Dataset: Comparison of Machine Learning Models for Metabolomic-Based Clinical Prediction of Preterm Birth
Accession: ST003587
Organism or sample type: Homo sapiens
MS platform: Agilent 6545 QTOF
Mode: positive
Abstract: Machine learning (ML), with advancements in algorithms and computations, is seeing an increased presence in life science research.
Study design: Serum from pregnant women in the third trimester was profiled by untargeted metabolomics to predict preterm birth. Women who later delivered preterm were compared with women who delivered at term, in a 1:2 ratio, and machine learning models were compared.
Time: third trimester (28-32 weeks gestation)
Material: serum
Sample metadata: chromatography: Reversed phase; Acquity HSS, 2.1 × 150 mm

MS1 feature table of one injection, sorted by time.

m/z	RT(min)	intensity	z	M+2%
98.096	7.67	2.6e3	-	-
182.575	7.68	3.8e3	2	-
203.089	7.69	1.3e3	2	-
289.140	7.70	2.6e3	1	-
329.132	7.70	1.2e3	-	-
315.215	7.70	1.2e3	-	-
179.104	7.70	6.4e2	-	-
203.103	7.70	2.1e3	-	-
181.122	7.70	1.2e3	-	-
206.117	7.71	4.7e3	-	-
343.294	7.71	3.0e3	1	-
395.202	7.71	8.5e2	-	-
285.257	7.72	4.1e3	1	-
163.038	7.72	3.0e3	1	-
268.187	7.72	2.6e3	-	-
519.291	7.72	1.1e3	1	-
288.645	7.72	7.4e2	-	-
297.130	7.72	1.3e3	1	-
149.024	7.72	1.0e3	-	-
144.530	7.72	8.6e2	-	-
241.177	7.72	6.7e2	-	-
484.258	7.73	7.2e2	-	-
208.134	7.74	3.9e3	1	-
423.198	7.74	2.2e3	1	-
471.219	7.74	1.1e3	-	-
355.171	7.75	7.5e2	-	-
375.213	7.75	6.9e2	-	-
271.189	7.75	1.6e3	-	-
289.200	7.75	1.5e3	-	-
184.591	7.75	7.0e2	-	-
331.151	7.76	9.9e2	-	-
180.102	7.76	7.4e2	-	-
329.194	7.77	8.3e2	-	-
89.507	7.77	2.0e3	-	-
363.212	7.78	6.3e2	-	-
347.145	7.78	7.5e2	-	-
263.125	7.79	1.1e3	-	-
263.161	7.80	4.1e3	-	-
356.278	7.81	6.1e2	-	-
235.130	7.82	1.3e3	-	-
61.007	7.82	7.9e2	-	-
172.169	7.82	2.0e3	-	-
283.151	7.82	1.5e3	-	-
313.161	7.83	2.5e3	1	-
281.172	7.83	1.6e3	1	-
242.284	7.83	1.3e3	-	-
255.066	7.83	1.8e3	-	-
405.187	7.83	1.0e3	-	-
439.192	7.83	7.3e2	-	-
119.067	7.85	7.5e2	-	-
253.177	7.86	3.5e3	1	-
483.255	7.86	3.1e3	-	-
180.136	7.86	2.6e3	1	-
250.114	7.86	8.0e2	-	-
139.581	7.86	6.1e2	-	-
393.187	7.86	1.7e3	1	-
209.114	7.86	1.4e3	-	-
251.125	7.87	3.4e3	-	-
247.167	7.87	1.3e3	-	-
200.164	7.87	7.2e2	-	-
601.365	7.88	8.2e2	2	-
293.135	7.88	1.5e3	-	-
623.391	7.88	1.2e3	-	-
411.197	7.88	8.1e2	-	-
397.182	7.88	6.8e2	-	-
535.340	7.90	3.2e3	-	-
557.840	7.90	8.6e2	2	-
359.239	7.91	5.0e3	-	-
491.315	7.91	4.8e3	1	-
579.365	7.91	1.9e3	-	-
322.200	7.91	1.4e3	1	-
557.339	7.91	1.4e3	1	-
535.827	7.91	9.3e2	-	-
226.119	7.92	2.3e3	-	-
357.166	7.92	2.3e3	1	-
295.151	7.92	2.4e3	1	-
204.138	7.92	1.3e3	-	-
360.243	7.92	9.7e2	-	-
536.343	7.92	7.6e2	-	-
583.253	7.92	7.0e2	1	-
344.182	7.92	6.2e2	-	-
513.313	7.93	2.0e3	2	-
238.179	7.93	1.6e3	-	-
305.171	7.93	1.0e3	-	-
579.853	7.93	6.7e2	-	-
315.213	7.94	3.1e3	1	-
491.801	7.94	1.1e3	-	-
162.038	7.94	1.0e3	-	-
178.014	7.95	2.4e3	-	-
633.254	7.95	8.0e2	1	-
347.040	7.95	2.8e3	2	-
179.014	7.95	2.1e3	2	-
180.963	7.95	2.1e3	-	-
413.136	7.95	1.8e3	-	-
328.151	7.95	1.4e3	-	-
150.513	7.95	1.1e3	-	-
180.012	7.95	9.8e2	-	-
239.020	7.95	7.5e2	-	-
436.229	7.95	6.6e2	-	-
456.059	7.95	6.1e2	-	-
219.047	7.96	3.1e3	1	-
150.016	7.96	2.9e3	-	-
302.999	7.96	2.6e3	1	-
129.001	7.96	1.4e3	-	-
339.176	7.96	1.3e3	-	-
459.068	7.96	1.2e3	-	-
319.989	7.96	8.8e2	-	-
236.073	7.96	7.2e2	-	-
259.533	7.96	7.1e2	-	-
249.109	7.96	2.7e3	-	-
345.202	7.96	1.8e3	1	-
158.519	7.96	1.5e3	2	-
469.788	7.96	1.1e3	-	-
175.024	7.96	9.9e2	-	-
171.027	7.96	9.7e2	-	-
447.775	7.96	9.0e2	-	-
324.250	7.96	6.5e2	-	-
375.213	7.97	8.4e2	-	-
289.177	7.98	1.3e3	1	-
385.221	7.98	2.8e3	1	-
469.287	7.98	2.0e3	-	-
425.260	7.99	1.5e3	2	-
301.252	7.99	6.9e2	-	-
247.177	7.99	6.2e2	-	-
250.060	7.99	1.5e3	-	-
225.195	7.99	1.4e3	-	-
212.088	7.99	1.2e3	-	-
172.169	8.00	4.9e3	1	-
286.273	8.00	2.1e3	1	-
147.030	8.01	8.2e2	-	-
194.152	8.01	6.6e2	-	-
294.203	8.01	1.3e3	-	-
205.119	8.02	1.6e3	-	-
273.145	8.02	1.2e3	-	-
249.205	8.02	8.5e2	-	-
299.122	8.02	1.4e3	-	-
188.083	8.02	1.1e3	-	-
379.171	8.02	7.8e2	-	-
249.145	8.03	2.6e3	-	-
471.219	8.03	7.0e2	-	-
128.951	8.03	1.6e3	-	-
251.162	8.03	9.7e2	-	-
167.570	8.03	9.4e2	-	-
265.104	8.04	1.5e3	-	-
423.197	8.04	1.1e3	1	-
369.187	8.05	7.5e2	-	-
381.233	8.05	6.5e2	-	-
247.130	8.06	2.2e3	-	-
132.004	8.07	1.7e3	-	-
223.130	8.07	9.0e2	-	-
225.148	8.07	1.0e3	-	-
272.257	8.07	6.1e2	-	-
101.949	8.08	1.7e3	-	-
275.161	8.08	1.7e3	-	-
309.166	8.08	1.3e3	-	-
142.976	8.08	1.2e3	-	-
261.109	8.08	8.7e2	-	-
289.140	8.09	2.2e3	1	-
332.182	8.09	1.2e3	-	-
358.294	8.11	1.5e3	1	-
307.187	8.11	1.8e3	1	-
232.600	8.11	1.0e3	-	-
461.270	8.11	8.7e2	-	-
353.192	8.11	8.5e2	-	-
199.169	8.11	6.3e2	-	-
178.122	8.12	3.4e3	-	-
385.221	8.12	2.7e3	1	-
212.088	8.12	2.3e3	2	-
349.161	8.12	1.2e3	1	-
330.166	8.12	1.1e3	-	-
402.248	8.12	8.9e2	-	-
281.135	8.13	4.2e3	1	-
267.120	8.13	9.5e2	-	-
265.104	8.14	3.4e3	-	-
425.213	8.14	1.1e3	-	-
186.956	8.14	1.1e3	-	-
417.244	8.14	9.0e2	-	-
271.130	8.14	1.2e3	-	-
156.578	8.14	9.4e2	-	-
347.218	8.14	6.8e2	-	-
325.161	8.15	1.0e3	-	-
233.114	8.16	2.4e3	1	-
265.140	8.17	1.8e3	-	-
337.161	8.17	9.0e2	-	-
401.249	8.17	7.2e2	-	-
369.223	8.18	3.3e3	1	-
257.070	8.19	9.6e2	-	-
230.113	8.19	6.5e2	-	-
299.182	8.19	4.1e3	1	-
351.176	8.19	2.3e3	1	-
307.150	8.19	1.4e3	-	-
373.218	8.19	1.1e3	-	-
183.069	8.19	6.1e2	-	-
285.065	8.20	1.2e3	-	-
379.208	8.20	9.5e2	-	-
224.095	8.20	8.3e2	-	-
353.156	8.20	8.1e2	-	-
383.172	8.20	6.0e2	-	-
219.135	8.20	2.3e3	-	-
302.304	8.20	1.6e3	-	-
